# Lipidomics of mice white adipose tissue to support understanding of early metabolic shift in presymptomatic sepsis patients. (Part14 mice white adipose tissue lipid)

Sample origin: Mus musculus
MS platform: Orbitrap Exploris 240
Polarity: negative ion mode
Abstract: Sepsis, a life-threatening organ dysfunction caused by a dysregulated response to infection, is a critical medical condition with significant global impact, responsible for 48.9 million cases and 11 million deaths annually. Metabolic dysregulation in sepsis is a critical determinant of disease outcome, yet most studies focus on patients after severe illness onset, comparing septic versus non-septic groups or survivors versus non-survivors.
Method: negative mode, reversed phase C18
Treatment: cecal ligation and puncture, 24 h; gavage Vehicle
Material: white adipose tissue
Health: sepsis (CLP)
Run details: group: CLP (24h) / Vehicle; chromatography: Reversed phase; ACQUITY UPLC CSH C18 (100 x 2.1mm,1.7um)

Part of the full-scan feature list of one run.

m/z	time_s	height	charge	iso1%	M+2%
229.874	109	2.0e5	-	-	-
261.892	109	1.8e5	-	-	-
209.834	109	1.6e5	-	-	-
490.003	109	1.6e5	1	25	-
440.119	109	1.5e5	1	30	65
581.994	110	3.5e5	1	46	56
563.069	110	3.2e5	1	39	29
607.077	110	3.1e5	1	48	33
571.965	110	1.3e5	1	48	79
626.002	111	3.8e5	1	54	65
365.884	111	1.4e5	-	-	-
636.031	111	2.7e5	1	39	36
651.107	112	1.4e5	1	49	-
448.087	113	5.9e5	1	21	64
447.064	113	5.7e5	1	36	23
442.052	113	3.6e5	1	24	11
357.013	113	2.5e5	1	26	-
439.191	113	2.1e5	1	21	-
489.174	113	1.9e5	1	27	-
449.043	113	1.7e5	1	42	-
498.070	113	1.7e5	1	30	67
221.889	113	1.7e5	-	-	-
458.116	113	1.6e5	1	24	-
468.145	113	1.6e5	1	29	-
377.142	113	1.5e5	-	-	-
299.026	113	7.2e5	-	-	-
406.145	113	2.7e5	1	33	-
277.217	113	2.0e5	1	19	-
239.949	113	1.7e5	-	-	-
219.892	113	1.6e5	-	-	-
300.026	113	1.6e5	-	-	-
462.139	113	1.4e5	1	19	58
229.921	114	2.1e5	-	-	-
666.005	114	2.1e5	-	-	-
210.950	116	7.0e5	-	-	-
221.025	116	4.1e5	1	7	-
636.349	116	3.3e5	1	31	-
493.242	116	3.2e5	1	29	-
698.319	116	3.1e5	1	32	-
299.002	116	2.6e5	-	-	-
508.340	116	1.5e5	1	28	-
766.307	116	1.4e5	1	44	-
217.866	118	2.8e5	-	-	-
204.974	118	1.6e5	-	-	-
596.009	119	7.2e5	1	48	67
577.085	119	6.4e5	1	48	34
655.976	119	4.7e5	-	-	-
215.868	119	4.3e5	-	-	-
606.038	119	3.9e5	-	-	-
637.052	119	3.4e5	1	44	38
657.974	119	3.3e5	1	49	-
585.981	119	3.1e5	1	31	89
225.897	119	2.3e5	-	-	-
303.939	119	1.3e5	-	-	-
697.973	121	1.0e6	1	54	47
695.976	121	8.0e5	1	65	-
658.004	121	5.3e5	1	56	-
371.065	121	4.6e5	-	-	-
693.035	121	4.3e5	1	50	32
748.044	121	3.4e5	1	66	-
738.015	121	3.1e5	1	64	65
624.109	121	2.6e5	-	-	-
625.031	121	2.2e5	-	-	-
705.010	121	1.9e5	-	-	-
507.122	121	1.8e5	-	-	-
255.770	121	1.8e5	-	-	-
701.969	121	1.8e5	-	-	-
689.016	121	1.7e5	-	-	-
253.773	121	1.5e5	-	-	-
720.011	121	9.8e5	1	62	77
203.087	121	9.6e5	-	-	-
668.033	121	8.7e5	1	41	-
607.137	121	7.2e5	1	47	47
695.109	121	5.6e5	1	48	26
683.004	121	5.3e5	1	58	87
719.091	121	4.4e5	-	-	-
1122.193	121	4.1e5	1	78	-
299.026	121	4.1e5	-	-	-
720.092	121	3.4e5	1	57	-
627.028	121	2.9e5	-	-	-
635.059	121	2.8e5	-	-	-
1183.172	121	1.8e5	-	-	-
714.036	121	1.7e5	1	71	54
764.056	121	1.3e5	-	-	-
561.131	122	6.8e5	1	49	40
463.289	122	6.1e5	1	40	-
701.086	122	5.6e5	1	50	45
678.062	122	4.9e5	1	51	-
625.105	122	4.2e5	1	35	27
667.116	122	3.5e5	1	58	-
575.106	122	3.4e5	-	-	-
203.074	122	3.0e5	-	-	-
623.109	122	2.9e5	-	-	-
610.267	122	2.6e5	-	-	-
704.007	122	2.2e5	-	-	-
679.025	122	2.2e5	-	-	-
1159.169	122	2.1e5	-	-	-
201.071	122	2.0e5	-	-	-
698.048	122	1.9e5	-	-	-
694.109	122	1.8e5	-	-	-
606.140	122	1.6e5	-	-	-
706.007	122	1.6e5	1	70	-
681.025	122	1.6e5	-	-	-
762.058	122	1.6e5	-	-	-
326.187	122	1.5e5	-	-	-
257.768	122	1.4e5	-	-	-
933.337	123	7.5e5	1	58	-
730.040	123	7.0e5	1	67	40
723.008	123	3.9e5	1	53	-
676.022	123	3.8e5	-	-	-
548.297	123	2.1e5	-	-	-
709.019	123	2.0e5	-	-	-
750.045	123	1.9e5	-	-	-
227.494	123	1.9e5	-	-	-
615.118	123	1.7e5	1	58	56
687.017	123	1.6e5	-	-	-
697.048	123	1.6e5	-	-	-
560.134	123	1.5e5	-	-	-
962.291	123	8.1e5	1	59	44
952.263	123	7.4e5	1	75	99
492.069	123	2.7e5	1	29	-
693.135	123	2.2e5	-	-	-
456.161	123	2.2e5	-	-	-
457.191	123	2.1e5	-	-	-
539.190	123	1.8e5	-	-	-
587.149	123	1.6e5	-	-	-
488.074	124	8.6e5	1	26	96
498.103	124	4.0e5	1	23	52
489.207	124	3.1e5	-	-	-
889.369	124	2.8e5	-	-	-
283.243	124	2.2e5	-	-	-
833.307	124	1.9e5	-	-	-
727.104	124	1.5e5	-	-	-
421.227	124	1.5e5	-	-	-
464.163	124	9.6e5	1	23	31
523.062	124	7.8e5	1	47	35
474.192	124	6.2e5	1	22	-
445.239	124	4.7e5	-	-	-
417.244	124	2.5e5	-	-	-
862.260	124	2.1e5	1	80	67
852.231	124	2.1e5	1	77	74
477.141	124	1.9e5	-	-	-
452.139	124	1.4e5	-	-	-
542.179	124	1.4e5	-	-	-
712.029	126	1.9e5	1	67	-
390.040	126	1.9e5	-	-	-
388.043	126	1.8e5	-	-	-
229.921	127	1.7e5	-	-	-
219.845	128	5.4e5	-	-	-
221.842	128	4.1e5	-	-	-
207.837	128	3.7e5	-	-	-
215.868	128	3.2e5	-	-	-
577.084	128	2.8e5	1	48	24
341.049	128	2.7e5	1	14	-
596.010	128	2.5e5	1	48	67
587.978	128	1.6e5	-	-	-
585.981	128	1.3e5	-	-	-
210.950	128	5.9e5	-	-	-
217.866	128	2.2e5	-	-	-
299.002	128	2.0e5	-	-	-
229.874	128	1.4e5	-	-	-
494.105	129	6.1e5	1	25	11
493.242	129	2.8e5	1	25	-
225.897	129	1.9e5	-	-	-
517.241	129	1.8e5	-	-	-
239.949	129	1.6e5	-	-	-
488.116	129	1.6e5	-	-	-
489.246	129	1.3e5	-	-	-
458.128	130	4.6e5	-	-	-
671.099	130	3.3e5	1	69	50
452.139	130	3.0e5	-	-	-
523.060	130	2.4e5	-	-	-
477.141	130	1.6e5	-	-	-
371.066	130	7.1e5	1	27	20
595.101	130	5.7e5	1	47	35
417.244	130	5.1e5	1	24	14
734.106	130	1.7e5	1	28	-
604.150	131	6.1e5	1	26	-
265.148	131	5.5e5	1	14	-
542.179	131	3.1e5	1	30	-
740.124	131	1.9e5	1	35	-
752.510	132	1.0e6	1	41	11
339.199	132	9.7e5	1	21	-
735.520	132	8.9e5	1	37	8
297.153	132	8.7e5	1	18	-
474.192	132	8.7e5	1	26	-
429.195	132	5.1e5	1	28	-
672.137	132	4.6e5	1	25	-
277.184	132	4.5e5	-	-	-
440.889	132	3.6e5	-	-	-
291.200	132	3.6e5	1	18	-
365.246	132	3.3e5	-	-	-
787.426	132	3.3e5	1	36	47
1358.055	132	3.2e5	1	77	35
429.266	132	2.9e5	1	24	-
683.504	132	2.9e5	1	52	-
293.179	132	2.8e5	1	21	-
751.514	132	2.6e5	-	-	-
785.425	132	2.4e5	1	68	-
784.427	132	2.2e5	-	-	-
725.493	132	2.2e5	-	-	-
309.174	132	2.2e5	1	20	-
734.523	132	2.0e5	-	-	-
305.216	132	2.0e5	1	18	-
997.810	132	1.8e5	1	58	-
620.122	132	1.8e5	-	-	-
353.142	132	1.8e5	-	-	-
508.876	132	1.7e5	-	-	-
353.200	132	1.6e5	-	-	-
724.459	132	1.6e5	-	-	-
375.275	132	1.5e5	-	-	-
343.994	132	1.5e5	-	-	-
378.918	132	1.5e5	-	-	-
456.862	132	1.5e5	-	-	-
781.427	132	1.4e5	1	52	87
412.192	132	1.3e5	-	-	-
688.110	132	1.3e5	-	-	-
495.221	132	2.8e5	1	31	-
253.217	132	2.6e5	1	23	-
248.900	132	2.1e5	-	-	-
310.870	132	1.8e5	-	-	-
373.045	133	1.8e5	1	28	20
513.226	133	1.5e5	1	39	-
803.396	134	3.6e5	1	56	68
801.399	134	2.6e5	1	76	-
464.163	134	9.3e5	1	27	33
439.096	134	3.4e5	1	31	52
437.099	134	2.6e5	-	-	-
703.473	134	2.4e5	1	39	-
722.398	134	1.6e5	-	-	-
563.149	134	1.6e5	-	-	-
439.134	134	1.4e5	-	-	-
458.128	135	5.0e5	1	28	-
465.207	135	4.9e5	1	28	-
494.161	135	3.8e5	1	26	-
452.139	135	2.8e5	1	23	-
300.026	135	2.6e5	-	-	-
437.212	135	2.3e5	-	-	-
433.190	135	1.8e5	1	33	-
301.023	135	1.5e5	-	-	-
429.105	135	1.4e5	-	-	-
557.059	136	7.4e5	1	47	63
635.075	136	6.1e5	1	50	20
474.103	136	5.9e5	1	27	61
464.074	136	5.8e5	1	25	87
494.105	136	4.9e5	1	22	13
484.132	136	3.8e5	1	22	26
584.078	136	2.0e5	1	54	41
382.145	136	1.9e5	1	18	-
432.161	136	1.6e5	-	-	-
477.140	136	1.6e5	-	-	-
488.155	136	1.5e5	-	-	-
498.183	136	1.5e5	-	-	-
515.189	136	1.4e5	1	42	-
666.005	136	3.1e5	1	52	31
717.104	136	2.6e5	1	67	51
414.059	136	2.2e5	1	25	-
468.068	136	1.6e5	-	-	-
431.032	136	1.4e5	1	36	-
655.976	137	3.5e5	1	43	58
637.049	137	2.8e5	1	50	34
707.076	137	2.8e5	1	67	76
416.056	137	2.5e5	1	25	33
239.949	137	2.0e5	-	-	-
680.057	137	1.4e5	1	57	-
785.092	138	4.3e5	1	72	-
816.022	138	3.1e5	1	56	50
734.095	138	2.6e5	1	51	63
502.138	138	1.4e5	1	19	59
537.114	138	1.4e5	1	56	45
573.090	138	1.3e5	-	-	-
651.105	138	5.8e5	1	55	13
805.993	138	4.1e5	1	58	76
682.035	138	3.6e5	1	41	26
493.242	138	2.4e5	1	27	-
787.066	138	2.4e5	1	66	56
299.002	138	2.1e5	-	-	-
701.982	138	1.4e5	1	42	55
672.005	139	5.2e5	1	51	65
256.955	139	4.4e5	-	-	-
653.079	139	4.3e5	1	54	36
341.049	139	2.3e5	-	-	-
217.866	139	2.2e5	-	-	-
480.150	139	1.9e5	-	-	-
229.874	139	1.4e5	-	-	-
482.147	139	1.3e5	-	-	-
210.950	140	5.6e5	-	-	-
205.840	140	3.0e5	-	-	-
234.761	140	1.7e5	-	-	-
660.000	140	1.5e5	-	-	-
516.127	140	1.4e5	-	-	-
518.124	140	1.3e5	-	-	-
594.014	141	8.4e5	1	37	-
549.090	142	6.6e5	-	-	-
645.992	142	6.1e5	1	50	-
533.117	142	8.5e5	-	-	-
656.021	142	5.0e5	-	-	-
462.074	143	8.6e5	-	-	-
371.065	143	8.0e5	-	-	-
391.073	143	5.9e5	-	-	-
551.147	143	5.7e5	-	-	-
201.071	143	5.0e5	-	-	-
227.492	143	2.8e5	-	-	-
203.074	144	8.0e5	-	-	-
466.151	144	7.1e5	-	-	-
215.869	144	6.9e5	-	-	-
320.886	144	6.4e5	-	-	-
227.496	144	3.2e5	-	-	-
309.174	144	8.4e5	-	-	-
239.949	144	7.4e5	-	-	-
502.084	144	6.7e5	-	-	-
225.897	144	5.9e5	-	-	-
221.025	144	5.7e5	-	-	-
539.149	144	5.7e5	-	-	-
380.164	144	5.2e5	-	-	-
647.447	144	4.6e5	-	-	-
465.318	144	3.8e5	-	-	-
834.353	144	2.4e5	-	-	-
319.231	144	2.3e5	-	-	-
249.978	145	1.0e6	-	-	-
291.200	145	9.1e5	-	-	-
538.148	145	7.8e5	-	-	-
725.424	145	7.7e5	1	59	-
491.190	145	7.6e5	1	31	-
219.892	145	6.1e5	-	-	-
305.215	145	6.1e5	-	-	-
408.160	145	5.7e5	-	-	-
353.200	145	5.5e5	-	-	-
231.931	145	4.8e5	-	-	-
288.936	145	4.8e5	-	-	-
959.658	145	4.7e5	-	-	-
337.205	145	3.9e5	-	-	-
773.383	145	3.7e5	-	-	-
1144.915	145	3.3e5	-	-	-
343.994	145	3.1e5	-	-	-
397.225	145	3.0e5	-	-	-
455.260	145	2.8e5	-	-	-
732.066	145	2.6e5	1	70	-
438.079	145	2.4e5	-	-	-
961.714	145	2.3e5	-	-	-
241.946	145	2.1e5	-	-	-
606.135	145	2.1e5	-	-	-
310.870	145	1.7e5	-	-	-
684.337	145	9.2e5	-	-	-
474.184	145	9.1e5	-	-	-
293.179	145	8.6e5	-	-	-
229.920	145	6.8e5	-	-	-
686.335	145	6.0e5	1	47	-
221.889	145	5.3e5	-	-	-
217.866	145	4.8e5	-	-	-
607.136	145	4.7e5	-	-	-
928.600	145	3.8e5	-	-	-
658.391	145	3.8e5	-	-	-
521.083	145	3.5e5	-	-	-
659.394	145	3.5e5	-	-	-
377.273	145	2.6e5	-	-	-
1143.910	145	2.3e5	-	-	-
223.886	145	2.3e5	-	-	-
378.918	145	2.2e5	-	-	-
390.077	146	7.6e5	-	-	-
398.132	146	7.4e5	1	34	-
248.900	146	3.6e5	-	-	-
231.917	146	3.5e5	-	-	-
313.078	146	3.5e5	-	-	-
707.076	146	2.7e5	1	56	-
731.067	146	2.4e5	-	-	-
736.373	146	1.6e5	-	-	-
373.045	147	8.7e5	1	36	19
415.094	147	3.2e5	-	-	-
299.026	147	2.7e5	-	-	-
413.099	147	1.9e5	-	-	-
676.095	147	1.7e5	-	-	-
409.163	147	1.6e5	-	-	-
480.150	147	1.5e5	-	-	-
785.093	148	1.4e5	-	-	-
599.059	149	2.2e5	-	-	-
606.038	149	2.1e5	-	-	-
623.089	149	1.7e5	1	49	-
680.057	149	1.6e5	-	-	-
642.015	149	1.4e5	1	47	57
596.010	150	2.6e5	1	42	60
577.085	150	2.2e5	1	48	27
547.092	151	2.6e5	1	36	28
566.017	151	1.6e5	1	38	58
402.059	151	1.4e5	-	-	-
419.180	153	1.5e5	1	28	-
607.059	157	5.8e5	1	39	28
625.984	157	3.7e5	1	41	53
615.955	157	2.7e5	1	41	94
329.249	158	1.9e5	1	25	-
490.090	158	1.8e5	-	-	-
492.087	158	1.8e5	1	26	31
504.129	159	2.2e5	1	26	87
547.092	159	1.4e5	1	34	-
468.150	160	3.2e5	1	26	64
428.074	160	2.4e5	1	21	93
671.099	162	9.3e5	1	57	43
466.090	162	6.6e5	1	23	100
476.119	162	3.0e5	1	27	62
785.093	162	2.5e5	1	61	37
